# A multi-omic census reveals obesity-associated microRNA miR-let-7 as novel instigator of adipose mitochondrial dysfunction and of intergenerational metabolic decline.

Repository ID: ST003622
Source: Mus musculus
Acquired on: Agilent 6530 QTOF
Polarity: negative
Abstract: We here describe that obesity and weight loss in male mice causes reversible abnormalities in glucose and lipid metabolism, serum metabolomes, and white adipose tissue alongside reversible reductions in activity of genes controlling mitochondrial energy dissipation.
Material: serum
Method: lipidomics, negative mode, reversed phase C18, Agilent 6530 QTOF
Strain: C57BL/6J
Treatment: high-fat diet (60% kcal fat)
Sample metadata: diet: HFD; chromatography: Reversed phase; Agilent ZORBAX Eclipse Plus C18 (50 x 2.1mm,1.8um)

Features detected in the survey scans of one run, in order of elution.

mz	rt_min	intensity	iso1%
217.125	12.13	2.0e3	-
155.032	12.13	1.9e3	-
551.218	12.13	1.6e3	-
356.970	12.13	1.5e3	-
179.064	12.13	1.2e3	-
895.010	12.13	1.1e3	-
283.035	12.14	3.1e3	-
155.004	12.14	3.0e3	-
581.041	12.14	2.0e3	-
156.033	12.14	1.1e3	-
212.104	12.14	1.2e3	-
382.134	12.14	1.2e3	-
456.035	12.14	1.1e3	-
101.004	12.15	2.6e3	-
337.234	12.15	1.2e3	-
814.992	12.15	1.1e3	-
799.028	12.16	1.2e3	-
202.034	12.17	1.5e3	-
629.022	12.17	1.4e3	-
1031.001	12.17	1.2e3	-
134.049	12.18	1.5e3	-
482.154	12.19	1.3e3	-
888.999	12.19	1.1e3	-
612.314	12.19	1.3e3	-
271.090	12.19	1.2e3	-
560.995	12.20	1.6e3	-
299.147	12.20	1.2e3	-
469.207	12.21	2.0e3	-
219.010	12.21	1.4e3	-
937.003	12.21	1.3e3	-
947.018	12.21	1.3e3	-
547.018	12.21	1.2e3	-
775.007	12.21	1.2e3	-
568.999	12.21	1.2e3	-
155.005	12.22	2.9e3	-
155.033	12.22	1.6e3	-
376.104	12.22	1.5e3	-
274.968	12.22	1.2e3	-
447.022	12.23	2.4e3	-
806.997	12.23	1.7e3	-
965.995	12.23	1.1e3	-
693.018	12.24	1.3e3	-
301.013	12.24	1.3e3	-
1080.981	12.24	1.2e3	-
113.074	12.25	3.1e3	-
225.027	12.25	2.0e3	-
531.007	12.25	1.8e3	-
309.176	12.25	1.5e3	-
212.101	12.25	1.2e3	-
594.981	12.25	1.1e3	-
179.061	12.26	1.4e3	-
718.015	12.26	1.3e3	-
814.996	12.26	1.2e3	-
170.011	12.26	1.1e3	-
793.017	12.27	1.2e3	-
403.120	12.27	1.1e3	-
240.982	12.28	2.5e3	-
554.013	12.28	1.8e3	-
745.023	12.28	1.5e3	-
271.092	12.28	1.4e3	-
139.009	12.28	1.3e3	-
169.062	12.28	1.1e3	-
286.190	12.28	1.1e3	-
611.012	12.29	2.0e3	-
859.013	12.29	1.5e3	-
382.138	12.29	1.2e3	-
353.209	12.30	1.5e3	-
373.203	12.30	1.2e3	-
538.028	12.30	1.1e3	-
381.171	12.30	1.1e3	-
383.016	12.31	1.3e3	-
441.003	12.32	1.8e3	-
155.029	12.32	1.6e3	-
233.032	12.32	1.6e3	-
303.004	12.32	1.5e3	-
792.863	12.32	1.2e3	-
657.018	12.32	1.1e3	-
422.998	12.33	1.4e3	-
311.170	12.33	1.8e3	-
769.002	12.33	1.4e3	-
633.234	12.33	1.3e3	-
155.004	12.34	2.6e3	-
309.176	12.35	1.8e3	-
1030.996	12.36	1.2e3	-
159.080	12.37	2.5e3	-
469.205	12.37	2.4e3	-
221.002	12.37	1.6e3	-
174.008	12.37	1.2e3	-
447.033	12.38	2.8e3	-
717.037	12.38	1.6e3	-
202.035	12.38	1.4e3	-
146.973	12.38	1.4e3	-
319.236	12.38	1.2e3	-
239.005	12.38	1.2e3	-
113.074	12.38	3.0e3	-
101.002	12.38	2.4e3	-
520.965	12.38	1.8e3	-
101.021	12.38	1.8e3	-
297.087	12.38	1.3e3	-
454.121	12.38	1.1e3	-
322.993	12.38	1.1e3	-
155.008	12.40	3.0e3	-
520.971	12.40	2.2e3	-
341.112	12.40	2.1e3	-
356.969	12.41	1.6e3	-
192.961	12.41	1.2e3	-
620.022	12.41	1.1e3	-
1062.013	12.42	1.1e3	-
656.889	12.43	1.1e3	-
352.216	12.43	1.5e3	-
581.395	12.43	1.1e3	-
990.997	12.43	1.1e3	-
857.002	12.43	1.1e3	-
523.002	12.44	2.2e3	-
375.181	12.44	1.6e3	-
337.236	12.44	1.2e3	-
423.132	12.45	1.6e3	-
827.010	12.45	1.2e3	-
102.938	12.45	1.2e3	-
271.088	12.47	1.4e3	-
181.073	12.47	1.2e3	-
793.012	12.47	1.2e3	-
376.105	12.47	1.3e3	-
775.005	12.47	1.3e3	-
139.011	12.48	1.3e3	-
401.138	12.48	1.1e3	-
225.024	12.49	1.9e3	-
422.998	12.49	1.5e3	-
142.120	12.49	1.4e3	-
240.101	12.50	2.4e3	-
777.016	12.51	1.6e3	-
423.124	12.51	1.4e3	-
270.093	12.52	1.3e3	-
253.220	12.52	2.5e3	-
724.998	12.52	1.6e3	-
239.000	12.52	1.4e3	-
983.004	12.53	2.3e3	-
301.010	12.53	2.0e3	-
478.992	12.53	1.7e3	-
400.151	12.53	1.7e3	-
401.133	12.53	1.1e3	-
663.035	12.54	1.9e3	-
441.002	12.54	1.8e3	-
212.097	12.54	1.2e3	-
217.164	12.54	1.2e3	-
676.987	12.54	1.1e3	-
464.138	12.55	1.3e3	-
159.081	12.56	2.5e3	-
718.022	12.56	1.3e3	-
465.023	12.56	1.1e3	-
203.033	12.57	1.9e3	-
611.005	12.57	1.8e3	-
99.010	12.57	1.2e3	-
448.034	12.57	1.1e3	-
376.101	12.58	1.2e3	-
538.027	12.58	1.2e3	-
568.996	12.58	1.2e3	-
486.994	12.58	1.1e3	-
851.000	12.58	1.1e3	-
547.020	12.59	1.3e3	-
282.257	12.60	1.4e3	-
456.025	12.60	1.1e3	-
101.005	12.61	2.2e3	-
464.143	12.61	1.4e3	-
233.036	12.61	1.2e3	-
692.001	12.61	1.1e3	-
531.012	12.62	1.5e3	-
98.943	12.62	1.7e3	-
375.182	12.63	1.4e3	-
179.061	12.63	1.4e3	-
745.025	12.63	1.4e3	-
203.105	12.63	1.2e3	-
1031.010	12.63	1.1e3	-
382.134	12.64	1.3e3	-
896.994	12.64	1.2e3	-
289.022	12.64	1.2e3	-
958.979	12.64	1.1e3	-
241.098	12.65	1.2e3	-
383.016	12.65	1.2e3	-
1080.982	12.65	1.1e3	-
520.909	12.65	1.1e3	-
155.031	12.66	1.8e3	-
717.039	12.66	1.7e3	-
449.017	12.66	1.5e3	-
221.006	12.66	1.3e3	-
160.061	12.66	1.2e3	-
373.206	12.66	1.2e3	-
217.166	12.66	1.1e3	-
270.092	12.66	1.1e3	-
309.181	12.67	1.4e3	-
299.146	12.67	1.4e3	-
297.090	12.67	1.1e3	-
240.982	12.67	2.4e3	-
611.012	12.67	1.8e3	-
421.158	12.67	1.2e3	-
225.028	12.68	2.3e3	-
101.002	12.69	2.4e3	-
814.995	12.69	1.2e3	-
146.978	12.69	1.2e3	-
101.021	12.70	1.7e3	-
